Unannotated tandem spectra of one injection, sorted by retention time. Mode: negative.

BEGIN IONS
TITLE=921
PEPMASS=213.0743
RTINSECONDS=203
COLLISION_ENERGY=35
63.9612 10
64.9691 20
65.9685 1
66.9649 1
92.0494 3
93.0333 1
93.0527 3
136.0428 3
137.0463 2
141.0006 3
142.0041 4
146.0966 1
147.0999 7
148.1122 2
149.1156 12
156.0117 2
157.0153 2
213.0781 100
END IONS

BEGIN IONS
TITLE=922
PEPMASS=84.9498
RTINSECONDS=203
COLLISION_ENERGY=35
68.9551 5
84.9500 100
END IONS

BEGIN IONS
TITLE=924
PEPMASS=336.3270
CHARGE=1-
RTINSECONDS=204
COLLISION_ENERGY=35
50.9473 1
58.0285 5
66.0049 1
124.9900 2
197.8158 1
239.0745 2
265.8760 2
336.3272 100
END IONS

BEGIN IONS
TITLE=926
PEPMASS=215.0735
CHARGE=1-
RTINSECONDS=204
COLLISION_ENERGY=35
65.9570 10
66.9648 21
85.0282 16
92.0492 2
93.0526 4
112.0153 2
113.0231 2
138.0385 3
139.0419 2
142.9964 4
143.9998 5
144.0079 4
147.0998 10
149.1154 13
158.0075 2
159.0107 2
171.0193 1
215.0735 100
END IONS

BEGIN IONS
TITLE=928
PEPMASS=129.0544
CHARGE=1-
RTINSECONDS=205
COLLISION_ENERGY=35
57.0335 34
59.0126 39
61.9333 25
63.0070 23
68.9189 22
68.9370 25
71.9494 30
72.0320 26
83.0489 36
85.0283 25
85.0648 37
111.0440 46
129.0547 100
END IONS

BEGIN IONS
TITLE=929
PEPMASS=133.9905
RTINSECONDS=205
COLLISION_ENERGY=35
65.0134 4
79.9562 3
80.9639 100
107.0238 5
133.9906 17
END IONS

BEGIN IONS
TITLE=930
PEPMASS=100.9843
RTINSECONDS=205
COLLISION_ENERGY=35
54.0134 28
56.9945 100
58.0286 22
60.9919 43
66.0617 22
74.9925 52
92.9247 22
END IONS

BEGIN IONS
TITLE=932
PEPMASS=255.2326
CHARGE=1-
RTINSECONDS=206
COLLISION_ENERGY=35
255.2328 100
END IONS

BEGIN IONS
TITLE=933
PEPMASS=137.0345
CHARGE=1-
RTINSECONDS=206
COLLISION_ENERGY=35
65.9973 3
66.0338 3
66.0572 2
79.9562 2
93.0446 100
137.0345 20
END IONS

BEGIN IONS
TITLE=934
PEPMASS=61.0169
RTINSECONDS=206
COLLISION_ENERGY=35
60.9918 100
END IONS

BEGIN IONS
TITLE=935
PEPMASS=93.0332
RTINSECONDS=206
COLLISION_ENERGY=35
65.0133 4
65.0384 2
65.9973 2
66.0166 1
66.0336 2
71.9578 1
73.0102 4
74.9894 1
93.0333 100
END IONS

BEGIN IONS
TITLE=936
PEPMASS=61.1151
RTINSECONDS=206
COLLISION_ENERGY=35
60.9919 100
END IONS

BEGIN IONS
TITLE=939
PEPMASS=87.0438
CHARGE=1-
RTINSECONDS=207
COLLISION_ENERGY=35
51.9833 2
69.8772 2
87.0439 100
END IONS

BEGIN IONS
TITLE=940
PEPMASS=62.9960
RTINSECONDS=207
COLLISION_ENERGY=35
62.9961 100
END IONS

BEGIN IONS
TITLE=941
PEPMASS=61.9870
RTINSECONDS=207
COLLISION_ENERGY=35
60.9919 1
61.9871 100
61.9952 29
END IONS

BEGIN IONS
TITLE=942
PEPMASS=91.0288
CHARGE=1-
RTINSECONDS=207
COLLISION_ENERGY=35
50.0024 24
58.0736 2
59.9661 7
64.0181 5
65.0132 3
74.9895 37
75.9609 4
76.9200 2
91.0289 100
END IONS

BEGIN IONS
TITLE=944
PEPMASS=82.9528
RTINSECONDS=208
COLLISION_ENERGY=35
66.9580 5
82.9529 100
END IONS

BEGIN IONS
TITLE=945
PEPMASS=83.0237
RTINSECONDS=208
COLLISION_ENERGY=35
66.9580 35
83.0238 100
END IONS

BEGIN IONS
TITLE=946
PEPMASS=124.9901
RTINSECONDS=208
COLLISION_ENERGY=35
79.9561 2
96.9589 100
124.9903 46
END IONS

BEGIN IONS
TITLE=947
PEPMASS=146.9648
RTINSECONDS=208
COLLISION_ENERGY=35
61.9871 100
68.9603 2
71.0489 4
72.0164 2
105.0446 5
106.0399 3
119.0240 3
120.0556 3
END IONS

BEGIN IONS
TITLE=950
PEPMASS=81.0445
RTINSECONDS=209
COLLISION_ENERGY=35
64.0181 5
65.0133 20
81.0446 100
END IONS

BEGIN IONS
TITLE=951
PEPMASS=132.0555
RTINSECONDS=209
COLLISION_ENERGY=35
64.0181 10
65.0132 15
67.0289 61
72.0147 5
77.0131 10
81.0445 20
91.0289 100
93.0001 8
105.0446 30
124.9327 5
126.8480 5
132.0556 100
END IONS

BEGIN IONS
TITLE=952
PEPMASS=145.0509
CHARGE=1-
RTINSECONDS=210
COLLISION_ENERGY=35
65.9980 7
87.0074 9
99.0801 10
100.9245 14
118.0399 100
145.0510 40
END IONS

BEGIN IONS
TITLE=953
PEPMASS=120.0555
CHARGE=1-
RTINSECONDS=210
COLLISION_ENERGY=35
61.9872 4
65.9973 2
69.0607 2
79.0290 5
79.9561 4
96.0861 2
109.9176 2
120.0556 100
END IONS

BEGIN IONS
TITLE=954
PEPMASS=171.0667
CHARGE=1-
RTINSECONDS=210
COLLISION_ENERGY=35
65.0133 32
81.0443 5
83.0489 7
85.0283 6
89.0133 23
95.0124 6
96.9587 39
105.0445 24
106.0400 9
107.0489 6
109.0646 9
113.1439 5
127.0754 11
127.1115 11
129.0449 8
130.0400 21
144.0556 43
171.0667 100
END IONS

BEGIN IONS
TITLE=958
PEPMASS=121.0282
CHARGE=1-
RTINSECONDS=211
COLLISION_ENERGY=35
63.0382 9
65.9974 50
75.0175 12
79.9562 12
93.0333 38
94.9921 11
121.0283 100
END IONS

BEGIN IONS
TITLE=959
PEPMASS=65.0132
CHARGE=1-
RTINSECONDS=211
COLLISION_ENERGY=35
54.0434 1
65.0133 100
END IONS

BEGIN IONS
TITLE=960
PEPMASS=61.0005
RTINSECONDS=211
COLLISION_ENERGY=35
60.9918 100
END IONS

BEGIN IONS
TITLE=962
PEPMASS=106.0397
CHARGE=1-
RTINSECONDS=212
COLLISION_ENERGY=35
59.9953 2
64.0180 12
65.0133 14
77.8788 1
79.0290 1
79.0907 1
79.1129 1
106.0399 100
END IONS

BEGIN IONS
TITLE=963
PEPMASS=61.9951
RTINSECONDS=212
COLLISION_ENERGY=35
60.9919 1
61.9872 100
61.9952 34
END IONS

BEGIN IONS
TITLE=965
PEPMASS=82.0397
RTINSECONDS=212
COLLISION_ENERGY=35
64.0180 6
65.9972 8
66.0038 2
66.0086 12
66.0167 3
66.9580 8
71.9758 2
82.0398 100
END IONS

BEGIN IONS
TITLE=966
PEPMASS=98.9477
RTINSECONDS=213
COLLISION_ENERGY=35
82.9528 3
98.9478 100
END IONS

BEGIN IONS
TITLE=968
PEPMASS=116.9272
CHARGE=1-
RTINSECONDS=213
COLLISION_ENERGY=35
90.0086 1
99.9246 19
116.9274 100
END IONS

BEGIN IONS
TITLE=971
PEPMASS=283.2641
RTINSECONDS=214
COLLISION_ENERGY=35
283.2642 100
END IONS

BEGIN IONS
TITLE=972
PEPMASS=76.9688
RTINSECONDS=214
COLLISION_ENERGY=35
59.9660 3
59.9840 3
76.9688 100
END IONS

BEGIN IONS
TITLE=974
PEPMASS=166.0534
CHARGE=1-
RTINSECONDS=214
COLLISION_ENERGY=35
79.9561 49
80.9639 4
166.0535 100
END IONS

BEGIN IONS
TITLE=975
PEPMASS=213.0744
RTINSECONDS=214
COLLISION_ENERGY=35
63.9612 11
64.9690 20
65.9684 2
66.9648 1
92.0493 3
93.0334 1
93.0526 3
136.0427 3
137.0461 2
141.0005 4
142.0042 5
146.0966 1
147.0999 7
148.1123 1
149.1155 12
156.0116 1
157.0152 2
213.0780 100
END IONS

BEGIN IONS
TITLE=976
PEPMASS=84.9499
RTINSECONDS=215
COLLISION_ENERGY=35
68.9550 5
84.9499 100
END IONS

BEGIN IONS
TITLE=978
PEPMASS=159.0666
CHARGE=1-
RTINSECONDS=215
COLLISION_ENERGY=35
59.0126 7
61.9872 15
65.0133 39
74.9926 7
78.9176 100
91.0289 5
93.0527 14
101.0232 5
106.0399 26
113.0958 8
115.0753 15
118.0400 17
118.9409 81
119.0478 12
123.8726 5
132.0559 29
136.9517 23
159.0665 43
END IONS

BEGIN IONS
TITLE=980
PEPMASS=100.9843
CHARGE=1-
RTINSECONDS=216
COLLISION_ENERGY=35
51.9280 22
56.9946 100
58.0286 32
60.0565 25
60.9919 42
63.9738 25
71.9662 24
74.9925 75
79.0068 22
84.9500 35
END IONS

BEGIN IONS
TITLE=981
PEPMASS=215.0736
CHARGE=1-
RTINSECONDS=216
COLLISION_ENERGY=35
65.9570 11
66.9649 21
85.0283 30
92.0494 3
93.0527 4
112.0156 5
113.0232 3
138.0385 4
139.0418 2
142.9965 3
143.9998 5
144.0082 5
147.1000 9
149.1156 13
158.0074 2
159.0112 2
172.0034 1
215.0737 100
END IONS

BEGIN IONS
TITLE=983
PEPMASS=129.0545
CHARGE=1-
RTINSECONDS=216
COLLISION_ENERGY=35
57.0334 51
59.0126 48
62.8941 25
65.0132 47
83.0490 28
85.0646 26
105.0131 27
111.0438 55
125.0331 29
129.0546 100
END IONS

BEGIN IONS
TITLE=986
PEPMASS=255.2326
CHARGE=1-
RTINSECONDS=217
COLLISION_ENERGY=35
255.2327 100
END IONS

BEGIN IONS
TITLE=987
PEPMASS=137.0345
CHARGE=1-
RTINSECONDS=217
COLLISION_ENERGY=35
64.9690 3
65.9973 3
66.0337 2
73.0281 2
79.9561 22
93.0445 100
137.0346 21
END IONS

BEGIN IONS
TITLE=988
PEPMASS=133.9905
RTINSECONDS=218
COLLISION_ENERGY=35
65.0133 8
65.9973 2
79.9562 3
80.9639 100
91.0288 3
92.0241 2
107.0239 7
133.9906 21
END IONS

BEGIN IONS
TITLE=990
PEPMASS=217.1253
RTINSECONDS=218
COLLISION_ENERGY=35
54.0209 44
54.0368 45
87.0074 73
116.9275 100
187.1073 75
199.8507 69
END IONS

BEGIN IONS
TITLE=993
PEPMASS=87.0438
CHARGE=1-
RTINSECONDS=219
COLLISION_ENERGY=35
71.9809 2
87.0439 100
END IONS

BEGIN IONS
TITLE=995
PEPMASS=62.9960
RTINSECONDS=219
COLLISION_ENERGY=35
62.9961 100
END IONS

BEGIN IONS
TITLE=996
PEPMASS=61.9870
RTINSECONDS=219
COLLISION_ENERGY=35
60.9919 1
61.9872 100
61.9952 34
END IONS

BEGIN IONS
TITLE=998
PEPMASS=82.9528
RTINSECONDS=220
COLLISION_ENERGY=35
66.9580 5
82.9529 100
END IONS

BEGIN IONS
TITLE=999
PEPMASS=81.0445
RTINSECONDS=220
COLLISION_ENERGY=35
64.0180 5
65.0133 19
81.0446 100
END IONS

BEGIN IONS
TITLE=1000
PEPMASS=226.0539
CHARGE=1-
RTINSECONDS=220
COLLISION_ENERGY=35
57.0333 92
60.9981 3
61.9871 17
63.9611 4
67.0243 3
92.0492 6
93.0331 5
139.9079 4
141.0004 26
156.0115 100
186.0160 3
189.2443 3
226.0538 73
END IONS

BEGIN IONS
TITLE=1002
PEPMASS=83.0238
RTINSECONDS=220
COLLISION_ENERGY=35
66.9580 43
83.0238 100
END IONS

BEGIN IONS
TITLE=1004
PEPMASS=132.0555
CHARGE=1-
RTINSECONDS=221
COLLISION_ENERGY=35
58.9126 4
63.0425 4
64.0179 6
65.0133 17
66.0435 4
67.0289 58
71.9965 5
77.0133 11
81.0446 21
90.0338 6
91.0289 92
93.0000 7
95.1142 4
105.0446 33
115.1380 4
115.8704 4
132.0556 100
END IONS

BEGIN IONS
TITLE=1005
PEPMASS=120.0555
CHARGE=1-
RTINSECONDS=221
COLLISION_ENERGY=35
61.9871 5
65.0132 2
65.9973 3
79.0288 4
79.9562 2
105.0321 3
120.0556 100
END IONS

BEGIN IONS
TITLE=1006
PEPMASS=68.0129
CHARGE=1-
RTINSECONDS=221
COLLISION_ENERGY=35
50.0024 36
62.1626 1
64.8358 1
65.9972 2
66.1750 1
68.0129 100
END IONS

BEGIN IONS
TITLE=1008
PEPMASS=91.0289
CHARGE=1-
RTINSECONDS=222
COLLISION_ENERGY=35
50.0024 24
54.0731 1
59.0128 1
59.9661 3
63.9834 1
64.0181 3
65.0132 2
74.9895 23
75.9610 4
91.0289 100
END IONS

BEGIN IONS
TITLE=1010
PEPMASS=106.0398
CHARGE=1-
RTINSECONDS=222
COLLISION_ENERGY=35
59.9953 2
64.0180 11
65.0133 15
79.0289 1
106.0398 100
END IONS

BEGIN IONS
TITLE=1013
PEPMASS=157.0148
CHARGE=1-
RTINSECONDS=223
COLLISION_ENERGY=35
65.0133 8
74.9925 6
78.9720 5
79.9799 7
89.0132 4
90.9701 30
91.0289 2
92.0493 18
93.0526 66
113.0595 3
113.0960 2
115.0289 8
116.0242 2
116.9273 3
130.0399 25
134.9719 3
139.0754 2
157.0151 100
END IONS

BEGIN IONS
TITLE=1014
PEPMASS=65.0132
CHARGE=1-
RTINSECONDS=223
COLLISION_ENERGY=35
63.9612 1
64.0054 2
64.9690 2
65.0133 100
END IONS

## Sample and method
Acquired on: Q Exactive
Preparation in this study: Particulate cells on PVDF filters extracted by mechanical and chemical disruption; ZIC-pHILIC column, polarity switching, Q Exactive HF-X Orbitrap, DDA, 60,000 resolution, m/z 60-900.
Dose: 90 nM
Material: marine particulate matter on filter
Setting: Puget Sound seawater, 8 m depth, summer
Treatment: 13C7,15N-labelled homarine
Latitude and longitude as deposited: 48.15 N, 123.01 W
Time: 0 hours
Method: HILIC negative mode DDA
Data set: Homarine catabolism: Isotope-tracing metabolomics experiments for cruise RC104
